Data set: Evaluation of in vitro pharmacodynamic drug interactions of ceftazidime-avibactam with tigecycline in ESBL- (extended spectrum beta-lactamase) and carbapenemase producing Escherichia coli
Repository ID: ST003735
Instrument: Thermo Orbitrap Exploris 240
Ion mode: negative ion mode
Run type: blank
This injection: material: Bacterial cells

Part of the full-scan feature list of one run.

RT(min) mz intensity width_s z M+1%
19.23 183.0679 2.1e5 5 - -
19.23 212.0944 2.0e5 7 - -
19.23 160.0631 1.8e5 4 - -
19.23 149.0471 1.8e5 4 - -
19.23 169.0522 1.5e5 7 - -
19.23 174.0675 1.3e5 4 - -
19.23 125.0359 1.3e5 8 - -
19.23 196.0631 1.3e5 7 - -
19.23 146.0362 1.1e5 8 - -
19.23 135.0566 1.1e5 6 - -
19.23 162.0787 1.1e5 6 - -
19.23 94.0412 9.5e4 8 - -
19.23 119.0616 8.7e4 6 - -
19.23 243.1001 8.5e4 7 - -
19.23 64.0194 8.3e4 8 - -
19.23 127.0515 8.1e4 13 - -
19.23 137.0722 7.4e4 7 - -
19.23 140.0467 7.3e4 8 - -
19.23 203.0577 6.2e4 6 - -
19.25 182.9217 6.8e4 15 - -
19.29 90.0099 5.8e5 3 - -
19.29 66.0099 5.1e5 3 - -
19.29 120.0205 1.2e5 3 - -
19.29 135.0314 5.7e4 10 - -
19.30 136.8634 4.8e5 9 - -
19.30 194.9489 1.7e5 3 - -
19.30 343.7722 6.7e4 9 - -
19.36 109.0409 1.6e6 4 - -
19.36 90.0099 3.3e5 4 - -
19.36 137.0358 1.2e5 4 - -
19.36 98.0361 7.1e4 3 - -
19.36 165.9066 6.6e4 20 - -
19.37 119.0365 8.9e4 4 - -
19.38 73.0296 7.4e5 29 - -
19.40 182.9216 6.8e4 10 - -
19.41 136.8634 4.4e5 3 - -
19.42 293.8678 2.3e5 6 - -
19.42 251.1053 1.6e5 4 - -
19.42 333.8814 1.5e5 4 - -
19.42 197.0835 1.4e5 6 - -
19.42 230.1050 1.2e5 6 - -
19.42 65.0142 1.0e5 2 - -
19.42 305.7636 1.0e5 32 - -
19.42 121.0296 9.2e4 11 - -
19.42 278.1161 8.3e4 8 - -
19.42 276.1006 6.6e4 10 - -
19.42 253.1210 6.6e4 15 - -
19.42 203.0577 6.3e4 8 - -
19.42 322.9178 6.2e4 4 - -
19.42 187.0740 6.0e4 15 - -
19.47 160.0712 6.6e4 28 - -
19.48 61.0182 1.9e6 4 - -
19.49 136.8634 4.0e5 4 - -
19.50 145.0522 1.4e6 2 1 6
19.50 107.0364 1.4e6 6 1 4
19.50 124.0518 1.3e6 8 - -
19.50 132.0569 1.3e6 6 - -
19.50 92.0255 1.2e6 6 - -
19.50 68.0143 1.2e6 6 1 3
19.50 130.0412 1.0e6 6 - -
19.50 120.0569 9.0e5 6 1 5
19.50 133.0521 8.2e5 6 - -
19.50 67.0302 8.1e5 5 - -
19.50 118.0412 8.0e5 6 - -
19.50 131.0365 7.6e5 6 1 7
19.50 82.0299 6.8e5 8 - -
19.50 65.9986 6.6e5 2 - -
19.50 105.0460 6.4e5 6 - -
19.50 123.0566 5.7e5 8 - -
19.50 66.0098 5.0e5 6 - -
19.50 136.0518 5.0e5 6 - -
19.50 110.0361 4.9e5 8 - -
19.50 90.0099 4.8e5 2 - -
19.50 134.0362 4.5e5 8 - -
19.50 122.0361 4.5e5 4 - -
19.50 95.0252 4.3e5 8 - -
19.50 138.0675 4.3e5 8 - -
19.50 116.0256 4.3e5 2 - -
19.50 104.0256 3.6e5 5 - -
19.50 107.0252 3.3e5 8 - -
19.50 96.0568 3.2e5 6 - -
19.50 146.0726 2.3e5 8 - -
19.50 108.0205 2.1e5 7 - -
19.50 93.0095 2.0e5 6 - -
19.50 149.0471 1.9e5 4 - -
19.50 137.0358 1.7e5 8 - -
19.50 117.0208 1.7e5 4 - -
19.50 89.0146 1.4e5 5 - -
19.50 110.0442 1.4e5 2 - -
19.50 125.0358 1.2e5 6 - -
19.50 115.0514 1.1e5 4 - -
19.50 64.0068 1.1e5 4 - -
19.50 98.0361 9.3e4 5 - -
19.50 94.0048 8.9e4 5 - -
19.50 148.0631 7.2e4 9 - -
19.50 138.0311 7.1e4 4 - -
19.50 150.0311 6.8e4 22 - -
19.50 64.0194 6.1e4 18 - -
19.50 84.0092 6.0e4 9 - -
19.50 149.0551 5.8e4 6 - -
19.50 77.0146 5.7e4 8 - -
19.51 142.0412 1.2e5 6 - -
19.51 165.9065 7.8e4 4 - -
19.56 215.0940 6.0e4 10 - -
19.57 61.0181 1.9e6 2 - -
19.58 136.8634 4.1e5 5 - -
19.59 121.0296 1.1e5 9 - -
19.59 261.8068 6.6e4 31 - -
19.61 136.8634 4.2e5 6 - -
19.62 154.9427 4.4e5 6 - -
19.62 156.9409 2.3e5 5 - -
19.62 165.9066 7.2e4 12 - -
19.62 68.0255 6.3e4 6 - -
19.64 90.0099 6.9e5 2 - -
19.64 66.0098 5.9e5 2 - -
19.64 69.0095 3.9e5 2 - -
19.64 108.0205 2.5e5 2 - -
19.64 117.0209 1.4e5 4 - -
19.64 147.0315 8.2e4 2 - -
19.64 135.0314 5.9e4 18 - -
19.66 216.0893 2.1e5 7 - -
19.66 235.9830 2.0e5 5 - -
19.66 227.1053 1.7e5 4 - -
19.66 214.0737 1.6e5 4 - -
19.66 333.8813 1.6e5 5 - -
19.66 251.1053 1.4e5 4 - -
19.66 197.0835 1.3e5 6 - -
19.66 172.0712 1.2e5 5 - -
19.66 218.1049 1.1e5 5 - -
19.66 214.1101 9.7e4 6 - -
19.66 242.1050 9.7e4 4 - -
19.66 331.8836 9.0e4 6 - -
19.66 240.0893 6.4e4 10 - -
19.66 185.0471 6.1e4 4 - -
19.66 231.0889 5.8e4 4 - -
19.66 199.0992 5.6e4 6 - -
19.67 121.0296 8.3e4 4 - -
19.69 90.0099 5.9e5 2 - -
19.69 66.0098 4.3e5 3 - -
19.69 99.0201 2.3e5 3 - -
19.69 108.0205 2.1e5 3 - -
19.71 91.0303 1.7e6 3 - -
19.71 145.0522 1.1e6 2 - -
19.71 124.0518 9.7e5 3 - -
19.71 68.0143 9.4e5 6 - -
19.71 130.0412 8.4e5 2 1 7
19.71 131.0365 5.7e5 3 - -
19.71 121.0521 3.9e5 9 - -
19.71 147.0678 3.9e5 2 - -
19.71 144.0569 2.7e5 5 - -
19.71 104.0256 2.6e5 2 - -
19.71 93.0095 1.5e5 3 - -
19.71 137.0358 1.4e5 3 - -
19.71 119.0365 6.7e4 2 - -
19.71 122.0726 6.7e4 4 - -
19.71 65.0217 5.6e4 9 - -
19.71 137.0722 5.6e4 11 - -
19.73 61.0182 1.9e6 7 - -
19.73 61.9884 1.8e6 3 - -
19.74 136.8634 4.4e5 4 - -
19.74 121.0296 9.4e4 3 - -
19.78 136.8633 3.6e5 2 - -
19.78 108.0204 1.8e5 4 - -
19.79 165.9063 7.7e4 9 - -
19.80 61.0182 1.9e6 4 - -
19.80 154.9427 5.6e5 4 - -
19.80 66.0098 4.6e5 4 - -
19.80 156.9408 2.5e5 4 - -
19.81 136.8634 4.6e5 4 - -
19.83 61.9884 1.9e6 7 - -
19.85 194.9488 1.9e5 3 - -
19.88 90.0099 3.8e5 3 - -
19.88 119.0446 5.7e4 6 - -
19.89 61.9884 1.8e6 3 - -
